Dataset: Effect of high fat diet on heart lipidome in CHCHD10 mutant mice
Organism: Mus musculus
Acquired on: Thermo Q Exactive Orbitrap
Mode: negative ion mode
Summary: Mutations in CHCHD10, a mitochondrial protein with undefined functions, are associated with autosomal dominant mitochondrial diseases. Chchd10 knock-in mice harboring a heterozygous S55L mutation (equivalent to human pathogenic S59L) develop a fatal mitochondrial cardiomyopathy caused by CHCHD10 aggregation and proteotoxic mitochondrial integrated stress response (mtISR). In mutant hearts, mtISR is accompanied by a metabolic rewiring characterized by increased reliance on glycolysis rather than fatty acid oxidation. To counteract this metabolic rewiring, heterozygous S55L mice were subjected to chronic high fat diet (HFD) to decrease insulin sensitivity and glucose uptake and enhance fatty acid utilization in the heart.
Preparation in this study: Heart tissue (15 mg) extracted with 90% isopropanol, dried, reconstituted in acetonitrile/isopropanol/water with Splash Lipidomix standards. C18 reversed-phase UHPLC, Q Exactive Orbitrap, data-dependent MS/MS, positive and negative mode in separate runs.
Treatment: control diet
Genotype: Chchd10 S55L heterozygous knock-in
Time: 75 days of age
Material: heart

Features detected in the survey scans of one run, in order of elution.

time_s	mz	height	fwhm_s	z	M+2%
1045	205.6536	8.9e4	10	-	-
1045	697.5021	5.2e4	10	-	-
1046	1575.1180	2.3e5	15	-	-
1046	799.5504	2.1e5	11	-	-
1046	898.5708	2.0e5	9	-	-
1046	699.4976	1.4e5	10	-	-
1046	207.1466	6.7e4	10	-	-
1046	912.4530	6.4e4	15	-	-
1047	768.5561	4.0e5	15	-	-
1047	222.1448	1.3e5	8	-	-
1047	847.5703	1.1e5	8	-	-
1047	221.1542	5.1e4	8	-	-
1047	235.9255	4.4e4	9	-	-
1049	878.5529	3.3e5	9	1	-
1049	760.5498	2.9e5	9	-	-
1049	888.4960	2.9e5	9	-	-
1049	221.8938	2.6e5	10	-	-
1049	750.5406	2.4e5	6	1	-
1049	971.5288	1.3e5	6	-	-
1049	554.4783	1.3e5	8	-	-
1049	379.2681	9.5e4	41	-	-
1049	222.0192	5.5e4	6	-	-
1050	231.9314	4.0e5	37	-	-
1050	800.5400	2.1e5	11	-	-
1050	1595.1405	1.6e5	7	-	-
1050	972.5364	1.3e5	8	-	-
1050	1276.7987	1.2e5	7	-	-
1050	905.6117	1.1e5	5	-	-
1050	1017.5240	9.9e4	9	-	-
1051	776.5518	4.5e5	8	-	-
1051	844.5601	1.8e5	7	-	-
1051	871.5851	1.7e5	7	-	-
1051	946.5147	1.6e5	7	-	-
1051	856.5111	1.4e5	6	1	-
1051	1540.0661	1.3e5	7	-	-
1052	866.5923	6.0e5	13	1	-
1052	922.5772	2.9e5	18	-	-
1052	904.5681	2.1e5	7	-	-
1052	848.5809	1.8e5	8	-	-
1052	908.5641	1.8e5	7	-	-
1052	945.5114	1.5e5	8	-	-
1052	1473.0714	1.4e5	6	-	-
1052	886.8640	9.9e4	8	-	-
1052	225.0401	4.3e4	11	-	-
1053	1454.0180	1.9e5	6	-	-
1053	602.8912	1.0e5	6	-	-
1054	1480.0378	3.9e5	10	1	-
1054	799.4823	2.1e5	6	-	-
1054	875.5658	2.1e5	5	1	-
1054	844.4664	1.9e5	9	-	-
1054	798.4701	1.9e5	5	-	-
1054	778.5055	1.7e5	5	-	-
1054	850.4827	1.6e5	5	-	-
1054	690.0048	1.2e5	25	-	-
1054	1566.9657	1.2e5	7	-	-
1054	236.1049	1.0e5	18	-	-
1056	1452.0030	1.8e5	5	-	-
1056	1472.0705	1.8e5	8	-	-
1056	1533.1014	1.4e5	13	-	-
1056	812.4847	1.3e5	5	-	-
1056	1478.0197	1.1e5	6	-	-
1056	882.4880	1.1e5	5	-	-
1056	713.9975	1.0e5	8	-	-
1057	293.1758	5.4e5	47	-	-
1057	1530.0883	4.5e5	14	-	-
1057	1249.7777	3.2e5	13	-	-
1057	1485.0134	2.6e5	6	-	-
1057	1455.0234	1.7e5	7	-	-
1057	868.5980	7.6e4	8	-	-
1058	736.5517	2.8e5	8	-	-
1058	1504.0654	2.2e5	6	1	-
1058	901.4406	2.1e5	7	-	-
1058	634.8814	1.9e5	16	-	-
1059	1584.0613	5.0e5	10	1	-
1059	787.5961	3.2e5	10	-	-
1059	339.1993	3.0e5	36	-	-
1059	791.5920	2.7e5	8	-	-
1059	831.4862	2.3e5	15	-	-
1059	859.5278	1.4e5	13	-	-
1060	1531.0936	5.7e5	13	1	-
1060	1512.0376	5.2e5	11	1	-
1060	745.9678	3.2e5	9	-	-
1060	747.6063	2.8e5	9	-	-
1060	1250.7820	2.3e5	10	-	-
1060	1517.0178	2.3e5	8	-	-
1060	1553.0607	2.3e5	9	-	-
1060	894.4437	9.5e4	5	-	-
1060	327.2323	9.2e4	13	-	-
1060	221.1541	6.4e4	39	-	-
1061	876.4710	3.5e5	10	1	-
1061	747.4261	2.7e5	9	-	-
1061	846.4376	2.3e5	9	-	-
1061	570.4657	9.6e4	10	-	-
1061	232.3642	7.7e4	8	-	-
1061	232.3692	6.9e4	13	-	-
1062	933.4466	3.4e5	14	-	-
1062	933.5983	2.7e5	9	-	-
1062	1510.0248	2.2e5	10	-	-
1062	922.3951	1.4e5	8	-	-
1064	1586.0735	3.2e5	10	-	-
1064	1560.0631	3.2e5	6	1	-
1064	830.4779	2.7e5	11	-	-
1064	1550.0672	2.3e5	6	-	-
1064	1578.0741	2.3e5	9	1	-
1064	1552.0580	2.2e5	11	-	-
1064	1554.0721	2.1e5	6	1	-
1064	918.5869	1.5e5	7	-	-
1064	927.4579	1.5e5	10	-	-
1064	265.1474	7.5e4	22	-	-
1065	325.1840	4.3e5	46	-	-
1065	1538.0577	2.6e5	18	1	-
1065	779.5346	2.3e5	11	-	-
1065	1506.0591	2.1e5	7	-	-
1065	633.8841	7.6e4	8	-	-
1066	311.1685	4.2e5	37	1	-
1066	762.5660	2.7e5	16	1	-
1066	815.5903	2.3e5	9	-	-
1066	803.5179	2.0e5	11	-	-
1066	959.4608	1.8e5	9	-	-
1066	1542.0282	1.7e5	8	-	-
1066	794.5335	1.4e5	6	-	-
1066	959.6147	1.2e5	5	-	-
1067	1536.0411	2.7e5	9	-	-
1067	773.0852	1.0e5	9	-	-
1068	1541.1144	3.4e5	6	-	-
1068	1556.1022	2.9e5	10	-	-
1068	857.5039	2.3e5	6	-	-
1068	297.1524	1.8e5	5	-	-
1068	1519.0916	1.5e5	7	-	-
1068	340.2029	6.8e4	18	-	-
1069	1544.1091	2.1e5	6	1	-
1069	952.5918	2.0e5	10	1	-
1069	856.4918	1.8e5	8	-	-
1069	1569.0473	1.0e5	8	-	-
1069	960.4669	8.0e4	6	-	-
1070	875.5649	4.5e5	10	1	-
1070	850.5595	3.6e5	16	1	-
1070	848.5822	2.2e5	7	-	-
1070	845.5670	1.8e5	9	-	-
1070	806.5465	1.4e5	5	-	-
1070	294.1786	9.7e4	21	-	-
1072	1580.1039	5.3e5	9	1	-
1072	752.5230	4.3e5	9	1	-
1072	722.5140	4.0e5	10	1	-
1072	1266.9831	1.7e5	10	-	-
1072	756.5514	1.6e5	9	-	-
1072	1550.1059	1.4e5	9	-	-
1072	835.5686	1.0e5	11	-	-
1073	1009.5527	2.0e5	13	-	-
1073	930.5581	1.9e5	6	-	-
1074	864.6125	3.5e5	9	1	-
1074	963.5612	2.5e5	5	-	-
1074	648.4692	2.5e5	5	-	-
1075	879.7097	2.1e5	10	-	-
1075	844.5624	1.7e5	10	-	-
1075	981.5672	1.7e5	8	-	-
1075	219.7759	1.3e5	9	-	-
1076	832.5129	5.4e5	16	-	-
1076	219.6505	4.9e5	10	-	-
1076	219.9013	2.7e5	10	-	-
1076	923.5839	2.4e5	15	-	-
1076	879.4800	2.3e5	7	-	-
1076	877.8987	2.1e5	10	-	-
1076	921.5980	7.7e4	7	-	-
1077	647.4658	3.6e5	11	-	-
1077	1008.5496	2.8e5	14	-	-
1077	1549.0989	2.4e5	9	-	-
1077	877.9192	2.2e5	10	-	-
1077	221.8939	2.1e5	11	-	-
1077	734.5128	1.5e5	13	-	-
1077	636.2767	1.4e5	6	-	-
1077	1530.0521	1.3e5	6	-	-
1077	222.1448	7.6e4	10	-	-
1077	827.5217	6.9e4	9	-	-
1078	878.7072	3.4e5	10	-	-
1078	825.5648	1.7e5	15	-	-
1078	220.7679	1.3e5	9	-	-
1078	1083.5694	7.3e4	8	-	-
1080	922.5793	5.1e5	18	-	-
1080	798.5440	3.3e5	9	-	-
1080	473.2822	1.4e5	8	-	-
1081	1574.1160	5.3e5	15	1	83
1081	1265.9820	5.3e5	637	-	-
1081	833.5153	3.1e5	14	-	-
1081	962.5528	3.1e5	14	-	-
1081	1540.0722	2.3e5	10	1	52
1081	1475.0805	1.5e5	7	-	-
1081	763.5690	1.0e5	5	-	-
1082	842.5319	3.0e5	9	1	-
1082	1506.0585	9.5e4	8	-	-
1083	640.6250	1.7e5	8	-	-
1083	820.5489	1.4e5	8	-	-
1083	1502.0996	1.1e5	6	-	-
1083	1015.5700	1.1e5	8	-	-
1084	777.5369	4.5e5	10	-	-
1084	924.5885	9.0e4	7	-	-
1084	853.5360	8.7e4	5	-	-
1084	1166.9918	7.4e4	7	-	-
1085	699.4971	5.7e5	13	1	-
1085	809.5148	2.6e5	9	-	-
1085	249.9776	1.6e5	15	-	-
1085	236.1048	1.0e5	17	-	-
1087	1556.1063	5.9e5	7	1	-
1087	702.5082	4.7e5	10	1	-
1087	862.5977	4.6e5	17	1	-
1087	1514.0550	4.3e5	7	1	58
1087	1464.0395	2.5e5	6	1	-
1087	1488.0397	2.2e5	6	1	-
1087	1433.0722	2.2e5	6	1	-
1087	820.5131	2.1e5	7	-	-
1087	1209.7812	1.7e5	7	-	-
1087	297.1525	1.5e5	9	-	-
1087	633.8851	8.5e4	6	-	-
1087	326.1872	7.2e4	14	-	-
1087	289.0561	4.7e4	16	-	-
1088	1490.0558	3.7e5	8	1	26
1088	785.5090	3.4e5	9	-	-
1088	807.4902	2.1e5	5	-	-
1088	852.4709	2.0e5	6	-	-
1088	806.4748	1.6e5	6	-	-
1088	909.4467	1.6e5	5	-	-
1088	1496.0478	1.5e5	8	1	-
1088	1470.0314	1.5e5	7	1	-
1088	723.0243	1.4e5	7	-	-
1088	909.5986	1.3e5	8	-	-
1088	858.4873	1.3e5	6	-	-
1088	1559.1145	1.3e5	6	-	-
1088	379.2678	1.1e5	10	-	-
1088	907.6257	1.0e5	11	-	-
1088	904.5685	9.8e4	6	-	-
1088	635.8812	9.0e4	11	-	-
1088	650.9499	9.0e4	9	-	-
1088	309.1705	4.5e4	7	-	-
1089	860.5406	3.1e5	10	-	-
1089	1476.0400	2.6e5	5	1	-
1089	1443.1125	1.3e5	5	-	-
1089	914.5395	1.3e5	6	-	-
1089	1481.0759	1.2e5	6	-	-
1089	303.2323	9.8e4	9	-	-
1089	235.9254	4.8e4	14	-	-
1090	1563.0785	1.5e5	6	-	-
1090	908.5177	1.0e5	6	-	-
1091	1498.0656	3.5e5	11	1	-
1091	1572.1200	3.2e5	7	1	-
1091	867.5939	2.2e5	6	-	-
1091	1525.0974	2.2e5	8	1	-
1091	862.5218	1.5e5	8	-	-
1092	1507.0776	1.8e5	22	-	-
1093	901.5810	4.0e5	16	-	-
1093	1598.1318	3.5e5	7	1	-
1093	1237.7789	3.4e5	9	-	-
1093	1279.8244	2.9e5	6	-	-
1093	798.5508	2.6e5	9	-	-
1093	1597.1274	1.8e5	5	-	-
1095	215.0095	2.7e5	40	-	-
1095	1501.0998	2.5e5	18	-	-
1096	934.5344	3.7e5	11	1	-
1096	1335.1153	3.6e5	10	1	-
1096	952.5110	2.1e5	7	-	-
1097	765.5671	3.3e5	5	-	-
1097	806.1796	2.3e5	6	-	-
1097	201.2719	1.3e5	8	-	-
1098	201.3973	3.4e5	9	-	-
1098	1532.1049	3.4e5	11	1	-
1098	747.5652	9.5e4	10	-	-
1099	701.5117	2.6e5	7	-	-
1099	207.2570	2.4e5	8	-	-
1100	1558.1200	5.6e5	9	1	82
1100	771.5715	3.6e5	6	-	-
1100	887.6085	1.4e5	10	-	-
1100	573.5259	9.0e4	9	-	-
1101	855.2531	4.2e5	7	1	-
1101	778.6016	4.0e5	7	-	-
1101	1385.1311	3.6e5	6	-	-
1101	915.5870	2.7e5	6	-	-
1103	883.6171	5.2e5	11	-	-
1103	746.5618	4.3e5	11	-	-
1103	213.9014	3.9e5	8	-	-
1103	1366.9752	2.3e5	19	-	-
1103	809.5900	1.8e5	13	-	-
1104	755.5434	2.1e5	8	-	-
1106	591.5223	3.3e5	18	-	-
1106	799.5505	2.2e5	7	-	-
1106	205.4100	2.2e5	6	-	-
1106	870.5792	1.3e5	10	-	-
1106	690.0056	1.2e5	10	-	-
1107	1466.9694	2.4e5	15	-	-
1108	1247.7981	4.8e5	10	1	-
1108	977.6233	4.2e5	7	1	-
1108	827.6288	4.0e5	11	-	-
1108	1524.0919	3.9e5	7	1	-
1108	968.4214	3.3e5	7	-	-
1108	1520.0718	2.7e5	7	-	-
1108	1541.0765	2.4e5	8	-	-
1108	965.4212	2.3e5	5	-	-
1109	1558.0851	5.2e5	6	1	70
1109	814.5967	3.7e5	9	-	-
1109	890.4654	3.6e5	5	-	-
1109	978.4761	3.1e5	6	-	-
1109	339.1992	2.8e5	5	-	-
1111	231.9310	2.4e5	8	-	-
1112	1580.0841	3.9e5	6	-	-
1112	1480.8902	3.2e5	5	-	-
1112	327.2326	1.8e5	8	-	-
1113	920.4951	4.7e5	8	1	-
1113	874.5057	3.8e5	10	-	-
1113	1569.1067	3.0e5	5	-	-
1113	311.1684	2.9e5	14	-	-
1113	792.1169	2.9e5	7	-	-
1114	769.5491	2.5e5	11	-	-
1115	1485.1095	3.5e5	6	-	-
1115	202.5513	1.9e5	7	-	-
1116	853.6464	3.4e5	19	-	-
1117	1510.1208	5.3e5	9	1	-
1117	859.6172	2.8e5	13	-	-
1119	207.7758	3.3e5	10	-	-
1119	208.1520	1.1e5	11	-	-
1120	960.5523	4.1e5	15	-	-
1120	1592.1750	3.4e5	11	-	-
1121	831.2022	5.0e5	7	-	-
1121	873.6005	2.2e5	10	-	-
1121	249.9776	6.6e4	15	-	-
1122	914.5558	4.9e5	14	1	-
1122	1561.1371	3.8e5	13	1	-
1122	1564.1464	2.4e5	10	-	-
1123	744.5569	1.8e5	9	-	-
1124	842.5920	4.0e5	8	-	-
1124	687.5428	2.3e5	6	-	-
1124	1466.9719	2.1e5	5	-	-
1124	715.5143	1.9e5	11	-	-
1124	738.5087	1.6e5	8	-	-
1124	812.5801	1.3e5	8	-	-
1124	673.4827	6.6e4	8	-	-
1125	1560.1370	4.3e5	9	-	-
1125	829.5763	2.0e5	7	-	-
1125	882.5600	1.9e5	3	-	-
1125	902.5869	1.2e5	6	-	-
1127	816.5169	5.6e5	7	1	-
1127	762.5470	4.3e5	10	1	-
1127	1541.0781	2.0e5	5	-	-
1127	812.5457	1.7e5	6	-	-
1127	978.5267	1.6e5	9	-	-
1127	966.5671	1.5e5	6	-	-
1128	801.5663	5.5e5	11	-	-
1128	754.5412	4.9e5	11	1	-
1128	815.5656	3.6e5	16	-	-
1128	1476.0994	2.0e5	7	1	-
1128	922.5828	1.7e5	6	-	-
1128	786.5453	1.7e5	5	-	-
1128	379.2678	9.7e4	7	-	-
1129	868.6057	6.0e5	10	1	-
1129	1466.0585	2.9e5	7	1	-
1129	231.9311	2.2e5	8	-	-
1130	1434.0537	4.0e5	8	1	41
1130	780.5530	3.3e5	8	-	-
1130	592.5280	3.2e5	7	-	-
1130	1183.7220	1.3e5	5	-	-
1131	1516.0748	5.7e5	8	1	-
1131	1542.0888	4.4e5	8	1	-
1131	1492.0736	2.4e5	8	1	-
1131	1545.0981	1.3e5	6	-	-
1131	294.1786	6.4e4	8	-	-
1132	912.4674	1.5e5	11	-	-
1134	866.6248	4.4e5	16	-	-
1134	948.5948	3.6e5	13	-	-
1134	953.4741	3.1e5	14	1	-
1134	216.2164	2.1e5	11	-	-
1134	1506.0538	1.9e5	9	1	-
1134	215.4674	8.7e4	10	-	-
1134	215.4632	7.3e4	10	-	-
1134	283.2637	7.1e4	13	-	-
1134	236.1050	6.4e4	14	-	-
1134	309.1705	4.9e4	10	-	-
1135	896.4971	4.7e5	13	1	-
1135	1526.1133	3.7e5	9	1	-
1135	953.6225	3.6e5	15	1	-
1135	768.0950	3.0e5	7	-	-
1135	803.5709	2.9e5	13	-	-
1135	914.4711	2.8e5	7	-	-
1135	1460.0672	2.5e5	8	-	-
1135	216.2111	1.7e5	10	-	-
1136	850.5016	4.8e5	14	1	-
1136	1165.9893	3.8e5	517	-	-
1136	303.2325	2.5e5	9	-	-
1136	877.5812	2.4e5	10	-	-
1136	1514.1009	2.1e5	7	-	-
1137	870.5768	2.4e5	11	-	-
1137	864.5136	2.2e5	15	-	-
1138	897.5963	2.8e5	7	-	-
1138	867.6311	2.5e5	10	-	-
1139	1563.1092	2.3e5	9	-	-
1140	860.5427	2.2e5	16	1	-
1140	765.5288	1.1e5	7	-	-
1140	202.4272	5.5e4	6	-	-
1142	772.5938	5.5e5	9	1	-
1142	1540.1333	3.9e5	8	1	72
1142	858.5268	2.7e5	8	-	-
1142	723.5163	1.7e5	8	-	-
1142	214.1546	1.7e5	8	-	-
1142	821.5642	1.3e5	6	-	-
